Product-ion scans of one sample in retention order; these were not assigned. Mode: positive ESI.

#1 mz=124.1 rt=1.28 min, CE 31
107.1;999

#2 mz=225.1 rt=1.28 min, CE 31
208.1;999

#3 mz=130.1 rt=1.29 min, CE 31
84.1;999 102.1;23

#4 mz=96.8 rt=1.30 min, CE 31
55.2;150 67.2;64 69.2;999 79.1;680

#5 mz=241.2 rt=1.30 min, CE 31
84.2;195 85.1;20 98.2;34 126.1;21 128.1;275 144.1;125 158.1;27 168.2;33 196.1;999 197.1;126 213.2;55 223.2;27 241.2;66

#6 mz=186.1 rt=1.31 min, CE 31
140.1;250 168.3;83 169.1;999 170.1;28

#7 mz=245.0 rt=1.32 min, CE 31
113.0;999

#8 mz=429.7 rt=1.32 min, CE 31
139.9;32 150.3;25 152.3;22 162.1;24 169.2;23 186.1;115 209.3;24 245.0;33 297.2;32 315.9;32 323.4;42 325.2;27 338.3;27 341.1;999 342.2;84 353.2;222 354.3;22 357.0;30 358.5;46 370.2;92 371.2;106 372.1;53 384.3;24 388.3;55 411.0;29 412.2;141 413.2;206 418.6;28 421.4;20

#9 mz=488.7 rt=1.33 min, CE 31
164.1;999 165.1;54 245.0;180 326.1;356 327.2;65 469.1;47 470.1;166 471.0;65 472.3;20

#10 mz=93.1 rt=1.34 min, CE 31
57.2;120 75.0;999

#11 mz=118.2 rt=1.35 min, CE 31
58.1;26 72.1;277 76.1;38 100.1;999

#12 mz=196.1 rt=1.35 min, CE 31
150.0;21 164.0;45 178.0;999 179.1;74 196.0;290

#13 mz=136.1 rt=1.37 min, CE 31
119.0;999

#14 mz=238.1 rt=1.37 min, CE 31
178.1;47 192.1;92 194.1;267 195.1;24 202.1;27 220.1;999 221.1;99

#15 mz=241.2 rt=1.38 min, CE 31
84.1;216 98.2;25 126.2;22 128.1;291 129.1;28 144.1;165 168.2;40 194.1;27 196.1;999 197.1;103 213.1;56 220.2;27 222.1;142 223.1;30 241.2;48

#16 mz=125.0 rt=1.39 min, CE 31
57.2;36 67.3;23 68.2;64 69.1;208 79.2;32 81.2;158 82.1;130 83.1;56 93.2;36 94.6;23 95.4;24 96.2;65 97.0;245 106.0;41 107.1;999 108.1;93 125.2;88

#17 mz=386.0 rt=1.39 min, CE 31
134.1;69 232.1;22 250.0;999

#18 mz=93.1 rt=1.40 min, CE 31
57.1;109 75.1;999

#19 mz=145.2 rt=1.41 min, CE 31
85.1;999 86.1;66 99.1;50 103.1;49 127.1;548

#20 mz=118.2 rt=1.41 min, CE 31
72.1;999 100.1;150

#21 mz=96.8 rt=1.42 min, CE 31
55.2;299 57.3;52 67.1;92 68.5;45 69.2;652 79.2;999 88.0;82 97.1;59

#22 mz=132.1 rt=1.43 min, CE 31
86.3;999

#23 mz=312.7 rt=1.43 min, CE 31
101.2;68 127.1;745 128.1;49 132.2;202 145.1;269 146.2;20 149.1;37 173.0;999 174.2;68 204.9;75 220.1;72 249.0;130 251.3;31 266.2;31 267.1;83 278.2;40 279.2;115 280.4;41 281.6;94 282.7;21 285.5;54 287.7;430 288.9;40 291.3;230 293.6;653 294.9;372 295.7;25 297.1;127 300.8;977 301.7;28 302.4;24 306.7;75

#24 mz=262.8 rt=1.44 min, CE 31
86.1;47 131.0;35 132.1;999 173.0;141 174.2;45 183.1;23 187.0;139 213.0;46 216.2;34 217.1;75 230.4;53 231.0;301 235.2;43 243.9;218 245.1;141 248.9;35 254.2;22

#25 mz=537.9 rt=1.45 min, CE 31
245.1;999 406.1;60 406.8;439 528.8;37 529.4;43

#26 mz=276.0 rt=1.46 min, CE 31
145.1;58 258.1;999

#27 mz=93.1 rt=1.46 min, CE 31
74.8;999 75.5;412 77.3;418

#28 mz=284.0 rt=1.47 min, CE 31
152.1;999

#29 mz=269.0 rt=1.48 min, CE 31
137.2;999

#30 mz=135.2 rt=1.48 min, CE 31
89.2;999

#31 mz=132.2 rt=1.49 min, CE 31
86.1;999

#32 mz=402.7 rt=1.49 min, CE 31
119.0;278 137.1;798 138.2;716 210.2;88 215.3;98 239.3;339 242.3;89 269.1;217 270.2;999 271.3;571 272.0;140 273.4;112 279.2;251 282.1;347 297.1;111 300.2;220 313.1;192 314.3;267 315.3;553 316.3;787 328.2;306 329.2;294 330.3;317 340.2;879 341.0;594 345.5;593 352.5;459 358.2;204 359.1;130 370.2;123 373.5;233 375.3;643 383.3;336 385.1;270 386.0;163

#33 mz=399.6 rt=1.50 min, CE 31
152.2;377 153.1;159 164.2;958 165.1;737 166.3;145 194.2;595 194.9;159 235.1;966 236.2;999 237.0;220 250.1;386 263.1;360 264.2;266 265.1;633 267.9;300 270.2;195 277.9;238 299.2;197 302.2;364 322.0;282 323.6;214 327.2;726 329.2;471 335.2;214 340.5;297 352.9;236 356.2;273 362.2;187 363.3;342 364.2;337 368.2;412 371.9;137 381.1;612 382.2;642 384.3;143 385.4;362

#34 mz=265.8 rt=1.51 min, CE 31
122.1;70 131.7;165 132.3;208 135.2;98 150.1;650 151.1;69 176.0;370 179.0;32 187.4;34 188.2;57 189.4;68 190.1;291 191.0;999 192.1;729 193.0;92 201.2;50 202.1;47 205.0;42 207.3;51 209.2;36 217.3;39 219.0;923 220.1;237 222.2;43 224.2;54 229.0;41 233.9;700 236.4;33 237.2;57 238.0;42 247.0;218 248.1;481 249.1;91 250.1;39 251.0;726 252.1;51

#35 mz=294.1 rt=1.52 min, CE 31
276.1;999

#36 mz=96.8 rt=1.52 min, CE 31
55.3;140 69.1;999 79.2;901

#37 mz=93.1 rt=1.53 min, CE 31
57.1;137 75.1;999 77.0;23

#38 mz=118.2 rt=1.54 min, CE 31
72.1;999 100.1;48

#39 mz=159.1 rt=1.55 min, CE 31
99.2;999 100.1;605 117.1;103 141.0;193

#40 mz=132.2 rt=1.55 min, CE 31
86.2;999

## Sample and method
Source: Rattus norvegicus
MS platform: Thermo Q Exactive Orbitrap
Method: positive mode, reversed phase C18-PFP
Material: brain tissue
Sample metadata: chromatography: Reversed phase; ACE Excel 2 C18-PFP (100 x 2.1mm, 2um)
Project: Cocaine administration and withdrawal
